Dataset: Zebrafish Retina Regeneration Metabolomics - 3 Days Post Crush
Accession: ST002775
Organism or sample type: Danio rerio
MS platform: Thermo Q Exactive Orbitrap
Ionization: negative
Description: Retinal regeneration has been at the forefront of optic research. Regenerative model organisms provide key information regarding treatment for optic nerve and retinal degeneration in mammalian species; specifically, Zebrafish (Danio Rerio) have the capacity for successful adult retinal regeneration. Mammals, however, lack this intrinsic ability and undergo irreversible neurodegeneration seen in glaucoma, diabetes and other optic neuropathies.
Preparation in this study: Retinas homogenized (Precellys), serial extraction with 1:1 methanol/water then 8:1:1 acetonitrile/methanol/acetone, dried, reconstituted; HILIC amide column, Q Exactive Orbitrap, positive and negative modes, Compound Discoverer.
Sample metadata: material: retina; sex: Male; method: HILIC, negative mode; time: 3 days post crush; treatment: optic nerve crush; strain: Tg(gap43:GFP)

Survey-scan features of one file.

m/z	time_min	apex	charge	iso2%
273.967	6.59	5.4e6	-	-
114.019	6.59	5.1e6	1	-
130.050	6.61	1.5e7	1	1
107.044	6.61	1.0e7	-	-
313.114	6.62	2.7e6	1	-
319.028	6.64	7.9e6	1	7
146.064	6.64	5.0e6	1	1
127.050	6.64	2.4e6	1	-
145.061	6.66	9.5e7	1	1
89.023	6.66	6.8e6	-	-
110.984	6.66	6.3e6	-	-
104.034	6.66	6.0e6	1	12
119.034	6.66	5.9e6	-	-
281.011	6.66	3.3e6	-	-
107.044	6.68	3.5e7	-	-
147.029	6.68	1.1e7	-	-
214.048	6.69	4.9e7	1	1
110.984	6.71	3.7e7	-	-
261.073	6.71	6.8e6	1	-
231.062	6.71	2.8e6	-	-
189.088	6.71	2.4e6	1	-
138.970	6.73	4.4e6	-	-
104.034	6.73	4.4e6	-	-
259.130	6.73	3.6e6	1	-
257.055	6.75	7.1e6	1	1
222.978	6.76	4.1e6	1	2
78.958	6.76	2.9e6	-	-
188.962	6.78	7.1e6	1	4
210.910	6.78	6.8e6	1	3
155.001	6.78	5.1e6	-	-
245.115	6.78	4.5e6	1	-
266.940	6.80	4.6e6	1	7
302.100	6.82	3.4e6	1	-
194.906	6.85	1.1e7	-	-
147.029	6.85	1.1e7	-	-
155.001	6.85	5.2e6	-	-
253.050	6.85	3.6e6	1	4
116.928	6.87	1.9e7	-	-
141.016	6.87	1.2e7	1	-
205.083	6.87	2.5e6	1	-
193.035	6.87	2.3e6	1	-
241.012	6.90	1.3e7	1	-
155.001	6.92	5.3e6	-	-
308.099	6.94	5.8e6	1	-
155.001	6.95	4.9e6	-	-
346.056	6.97	1.8e7	1	1
175.072	6.97	2.9e6	1	-
131.045	6.99	2.6e6	1	-
116.928	7.01	2.0e7	-	-
117.928	7.01	2.4e6	-	-
273.039	7.02	5.4e7	1	2
146.045	7.02	3.4e7	-	-
102.055	7.06	7.9e6	1	-
158.938	7.06	2.3e6	-	-
147.048	7.08	1.7e7	1	-
302.052	7.08	1.4e7	1	1
128.034	7.08	1.3e7	-	-
191.019	7.08	7.5e6	-	-
245.971	7.08	7.0e6	1	2
323.029	7.08	5.1e6	1	1
129.018	7.08	4.0e6	-	-
306.077	7.08	3.7e6	1	5
183.970	7.08	3.3e6	1	-
258.039	7.08	2.5e6	1	-
315.082	7.08	2.5e6	1	-
201.981	7.08	2.4e6	-	-
146.042	7.08	2.3e6	-	-
171.006	7.09	3.1e7	1	1
318.060	7.09	4.7e6	1	-
316.117	7.11	5.5e6	1	1
347.041	7.13	4.1e6	1	2
116.928	7.16	1.6e7	-	-
231.099	7.18	5.1e6	1	2
158.938	7.18	2.3e6	-	-
650.217	7.20	9.9e6	1	6
203.056	7.22	1.2e7	1	1
563.184	7.22	8.0e6	1	5
503.163	7.22	5.2e6	1	4
155.001	7.23	5.2e6	-	-
116.928	7.25	1.9e7	-	-
96.968	7.25	3.0e6	-	-
246.062	7.25	2.7e6	-	-
141.016	7.27	1.0e7	-	-
229.012	7.27	5.4e6	1	2
270.932	7.27	2.3e6	1	4
196.895	7.29	1.6e7	-	-
174.946	7.30	7.7e6	-	-
268.984	7.30	5.9e6	1	2
303.084	7.36	4.4e6	1	-
401.061	7.36	3.8e6	1	-
606.076	7.37	2.1e7	1	4
96.968	7.41	2.4e7	-	-
362.052	7.41	6.1e6	1	-
333.060	7.41	3.0e6	-	-
194.946	7.44	4.1e7	1	2
196.894	7.44	2.5e7	1	3
176.935	7.46	1.0e7	-	-
292.924	7.46	6.9e6	-	-
116.927	7.48	9.6e6	-	-
254.914	7.48	5.0e6	-	-
196.894	7.50	2.4e7	1	-
155.001	7.50	4.1e6	-	-
197.895	7.50	2.7e6	-	-
116.928	7.53	9.5e6	-	-
133.013	7.53	4.7e6	-	-
196.923	7.57	8.3e6	-	-
119.034	7.57	4.9e6	-	-
174.937	7.57	3.0e6	-	-
196.885	7.57	2.9e6	-	-
96.959	7.58	3.5e7	1	10
194.937	7.58	9.7e6	-	-
288.988	7.58	2.5e6	1	5
356.991	7.60	4.9e6	1	3
155.001	7.62	4.2e6	-	-
96.968	7.64	1.5e7	-	-
194.946	7.65	1.6e7	1	2
116.928	7.65	1.1e7	-	-
357.000	7.65	6.1e6	1	3
176.935	7.65	4.3e6	-	-
289.034	7.65	3.5e6	1	2
274.873	7.65	2.8e6	-	-
116.928	7.67	1.1e7	-	-
254.914	7.67	3.2e6	-	-
155.001	7.69	4.4e6	-	-
174.946	7.74	8.3e6	-	-
119.034	7.74	4.6e6	-	-
259.023	7.79	1.6e7	1	-
116.928	7.83	1.7e7	-	-
132.029	7.86	1.1e7	-	-
155.001	7.86	4.6e6	-	-
133.013	7.91	6.1e6	-	-
216.854	7.91	4.2e6	-	-
191.019	7.93	6.3e6	-	-
147.029	7.95	1.1e7	-	-
155.001	7.97	5.0e6	-	-
116.928	7.98	2.0e7	-	-
194.906	8.00	9.6e6	-	-
129.018	8.02	3.2e6	-	-
132.029	8.07	1.7e7	-	-
119.034	8.07	4.8e6	-	-
227.044	8.11	2.5e6	1	-
132.029	8.16	1.7e7	1	-
302.052	8.16	3.1e6	1	2
116.928	8.18	2.3e7	-	-
320.063	8.18	1.3e7	1	2
117.928	8.18	2.7e6	-	-
155.001	8.21	4.8e6	-	-
141.016	8.25	1.2e7	-	-
133.013	8.28	8.0e6	1	1
116.928	8.30	1.8e7	-	-
203.056	8.30	8.1e6	1	-
241.060	8.30	2.7e6	1	-
179.124	8.33	1.0e7	-	-
154.062	8.33	4.3e6	-	-
119.034	8.35	4.8e6	-	-
135.029	8.35	3.0e6	-	-
132.029	8.37	9.0e6	-	-
155.001	8.42	4.8e6	-	-
116.928	8.44	1.9e7	-	-
259.023	8.44	7.4e6	1	2
116.928	8.47	1.8e7	-	-
155.001	8.51	4.7e6	-	-
141.016	8.53	1.3e7	-	-
133.013	8.53	8.8e6	-	-
239.115	8.53	4.7e6	1	-
145.097	8.56	6.0e6	1	-
141.016	8.58	1.3e7	-	-
116.928	8.61	1.8e7	-	-
116.928	8.63	1.8e7	-	-
155.001	8.63	4.5e6	-	-
119.034	8.65	4.7e6	-	-
172.957	8.66	3.7e6	-	-
116.928	8.70	1.8e7	-	-
234.976	8.70	3.0e6	1	39
320.063	8.82	1.4e7	1	1
133.013	8.82	9.0e6	-	-
305.069	8.82	7.3e6	2	-
611.146	8.82	5.0e6	1	8
302.052	8.82	3.2e6	1	2
155.001	8.84	4.2e6	-	-
154.062	8.87	1.0e7	-	-
119.034	8.89	4.6e6	-	-
154.061	8.94	2.1e7	-	-
116.928	8.96	1.8e7	-	-
133.013	8.96	8.4e6	-	-
141.016	8.98	1.4e7	-	-
154.061	9.01	2.7e7	-	-
154.061	9.07	2.9e7	-	-
119.034	9.08	4.5e6	-	-
155.001	9.08	4.1e6	-	-
154.061	9.19	2.6e7	-	-
116.928	9.28	1.9e7	-	-
201.025	9.28	1.5e7	1	13
155.001	9.28	4.2e6	-	-
154.061	9.43	2.7e7	1	-
116.928	9.54	1.8e7	-	-
155.001	9.54	4.0e6	-	-
154.061	9.55	2.8e7	-	-
141.016	9.57	1.3e7	-	-
116.928	9.64	1.7e7	-	-
